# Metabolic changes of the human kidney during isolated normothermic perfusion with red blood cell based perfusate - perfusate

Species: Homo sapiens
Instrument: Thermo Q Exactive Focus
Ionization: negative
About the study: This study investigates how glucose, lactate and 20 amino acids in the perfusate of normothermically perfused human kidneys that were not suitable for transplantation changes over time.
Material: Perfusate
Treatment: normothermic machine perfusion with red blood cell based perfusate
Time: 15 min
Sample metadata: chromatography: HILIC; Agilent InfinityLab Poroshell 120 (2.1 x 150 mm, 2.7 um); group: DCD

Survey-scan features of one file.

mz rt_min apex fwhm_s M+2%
129.019 9.62 6.2e4 16 -
157.976 9.62 4.3e4 74 -
119.000 9.63 4.1e4 4 -
180.078 9.67 3.0e4 69 -
332.084 9.68 2.2e5 94 9
91.004 9.68 4.9e4 56 -
119.001 9.68 3.1e4 3 -
119.069 9.70 4.2e4 5 -
142.975 9.70 3.2e4 50 -
105.019 9.72 2.4e5 8 -
119.947 9.72 3.3e4 46 -
171.077 9.72 3.2e4 14 -
213.013 9.73 6.0e4 31 -
129.019 9.73 6.9e4 4 -
129.019 9.78 7.8e4 3 -
209.004 9.78 3.0e4 42 -
346.993 9.79 1.8e5 15 -
220.971 9.79 7.0e4 83 -
332.047 9.79 3.3e4 68 -
154.947 9.80 5.2e4 92 -
158.989 9.81 3.5e4 63 -
224.096 9.82 6.1e4 155 -
119.001 9.83 4.2e4 4 -
173.957 9.83 4.2e4 98 -
140.973 9.83 3.1e4 4 -
130.957 9.84 3.0e4 69 -
135.030 9.85 2.2e5 9 -
160.061 9.85 7.1e4 96 -
232.979 9.87 8.7e4 83 -
143.991 9.88 4.5e4 41 -
119.071 9.88 4.0e4 3 -
204.971 9.88 3.2e4 21 -
143.021 9.88 1.1e5 100 -
172.061 9.90 3.3e4 69 -
223.020 9.91 1.6e5 41 -
101.981 9.91 5.1e4 31 -
98.967 9.92 6.4e4 125 -
119.069 9.92 4.6e4 28 -
144.975 9.95 4.3e4 31 -
450.085 9.96 6.8e4 23 -
140.973 9.97 3.0e4 11 -
96.986 9.98 4.7e4 17 -
159.939 9.98 1.1e5 30 -
181.009 9.98 8.3e4 87 -
120.012 9.99 3.6e4 22 -
189.997 10.00 5.8e4 23 -
201.025 10.01 6.9e4 47 -
236.971 10.01 1.5e5 65 -
428.103 10.01 1.5e5 96 -
118.999 10.01 4.2e4 9 -
149.045 10.02 1.4e5 19 -
118.927 10.02 4.0e4 35 -
220.007 10.03 3.2e4 23 -
187.072 10.05 1.3e5 33 -
140.986 10.06 5.4e4 54 -
116.035 10.07 6.8e4 82 -
217.854 10.07 3.5e4 30 -
222.135 10.08 2.2e5 13 -
216.854 10.08 1.3e5 38 -
145.098 10.08 1.2e5 150 -
215.033 10.14 2.5e5 21 33
217.003 10.14 1.9e5 58 -
326.109 10.15 3.2e4 22 -
240.080 10.16 8.7e4 20 -
118.927 10.16 3.0e4 2 -
124.025 10.17 3.3e4 20 -
180.059 10.19 7.0e4 23 -
127.076 10.19 3.0e4 30 -
96.986 10.20 4.5e4 9 -
119.001 10.21 4.0e4 12 -
278.981 10.22 4.9e4 14 -
171.066 10.23 1.5e5 33 -
192.911 10.23 6.4e4 52 -
143.915 10.25 6.9e4 49 -
125.900 10.26 3.0e4 10 -
118.927 10.30 4.1e4 6 -
154.966 10.32 1.9e5 13 -
96.986 10.32 4.5e4 2 -
196.903 10.32 5.0e4 51 -
96.986 10.35 4.3e4 2 -
157.971 10.36 3.1e4 49 -
128.035 10.37 2.9e5 4 -
201.113 10.37 4.3e4 16 -
122.033 10.37 4.0e4 5 -
123.989 10.39 6.5e4 139 -
96.986 10.39 4.4e4 2 -
85.029 10.39 1.6e5 17 -
244.055 10.39 3.5e4 17 -
195.906 10.40 1.7e5 53 -
158.046 10.40 1.5e5 70 -
264.088 10.40 5.4e4 14 -
119.001 10.40 4.4e4 3 -
186.077 10.41 8.7e4 71 -
170.043 10.41 6.7e4 13 -
144.030 10.41 4.7e4 60 -
122.032 10.41 3.3e4 3 -
115.921 10.42 1.7e5 13 -
187.965 10.42 5.2e4 11 -
308.098 10.43 5.4e4 22 -
119.070 10.43 4.6e4 8 -
364.019 10.43 4.0e4 10 -
375.126 10.43 3.4e4 11 -
132.923 10.44 3.6e4 13 -
370.061 10.44 9.3e4 58 -
96.986 10.44 4.3e4 7 -
130.051 10.45 5.2e4 24 -
203.028 10.46 8.4e4 13 -
304.052 10.46 3.7e4 14 -
304.078 10.47 6.4e4 126 -
118.927 10.47 3.1e4 10 -
278.013 10.48 3.0e4 18 -
392.043 10.50 3.3e4 70 -
308.060 10.51 5.8e4 69 -
96.986 10.53 3.8e4 2 -
177.077 10.53 3.1e4 59 -
125.900 10.54 3.1e4 7 -
173.093 10.55 4.0e4 28 -
217.108 10.57 3.9e4 25 -
96.986 10.58 3.9e4 3 -
119.000 10.58 4.7e4 5 -
368.081 10.59 1.8e5 120 -
215.040 10.59 6.7e4 10 -
212.066 10.59 5.2e4 7 -
417.148 10.60 6.7e4 10 -
152.044 10.60 5.4e4 10 -
166.023 10.61 2.6e5 41 -
122.033 10.62 3.9e4 3 -
182.068 10.63 3.2e4 22 -
96.986 10.64 3.8e4 3 -
151.026 10.64 1.8e5 127 -
208.935 10.64 4.0e4 43 -
119.000 10.65 4.4e4 5 -
118.927 10.66 3.0e4 12 -
555.154 10.67 7.7e4 45 -
615.175 10.67 4.0e4 45 -
99.006 10.67 2.8e5 106 -
143.035 10.67 7.6e4 22 -
116.046 10.68 3.7e4 10 -
125.900 10.68 3.4e4 6 -
187.109 10.69 2.6e5 11 -
230.039 10.70 9.6e4 7 -
98.972 10.70 8.4e4 33 -
157.050 10.72 1.5e5 109 -
233.103 10.72 4.2e4 13 -
159.030 10.72 6.2e4 15 -
319.027 10.72 5.5e4 5 -
272.063 10.72 5.0e4 44 -
219.087 10.72 4.8e4 9 -
152.986 10.72 3.2e4 16 -
404.105 10.73 1.0e5 10 -
173.045 10.73 7.3e4 21 -
331.063 10.73 7.0e4 7 -
237.949 10.73 4.5e4 16 -
231.087 10.73 3.2e4 15 -
235.953 10.74 1.6e5 32 -
203.056 10.74 1.2e5 11 -
416.144 10.74 3.8e4 10 -
125.900 10.74 3.7e4 9 -
201.077 10.74 3.6e4 20 -
249.986 10.74 3.6e4 34 -
248.989 10.74 3.5e4 25 -
258.062 10.74 3.0e4 11 -
187.025 10.74 6.5e4 24 -
208.057 10.74 3.4e4 6 -
284.919 10.75 6.3e4 56 -
157.014 10.75 3.0e4 16 -
189.077 10.76 6.6e4 16 -
142.979 10.76 6.1e4 35 -
203.092 10.76 4.1e4 11 -
244.987 10.76 3.9e4 6 -
135.030 10.76 2.8e5 15 -
189.040 10.76 7.4e4 12 -
292.115 10.76 5.2e4 4 -
217.072 10.76 3.3e4 18 -
112.040 10.76 3.0e4 18 -
205.035 10.77 2.2e5 7 -
191.056 10.77 7.6e4 33 -
263.114 10.77 5.9e4 12 -
218.067 10.77 5.7e4 9 -
234.044 10.77 5.2e4 4 -
167.044 10.77 5.0e4 11 -
355.088 10.77 4.5e4 19 -
233.049 10.77 3.3e4 7 -
200.997 10.77 3.3e4 5 -
389.038 10.77 3.0e4 5 -
202.072 10.77 2.1e5 10 -
175.025 10.77 1.4e5 9 -
202.946 10.77 5.2e4 27 -
202.012 10.77 4.4e4 4 -
265.068 10.77 4.3e4 4 -
74.025 10.78 2.6e5 11 -
205.072 10.78 7.2e4 19 -
161.009 10.78 6.9e4 8 -
161.913 10.78 5.0e4 6 -
249.098 10.78 3.8e4 10 -
299.025 10.78 3.7e4 7 -
190.018 10.78 3.0e4 10 -
184.061 10.79 5.9e4 9 -
247.039 10.79 4.3e4 6 -
204.051 10.79 3.6e4 4 -
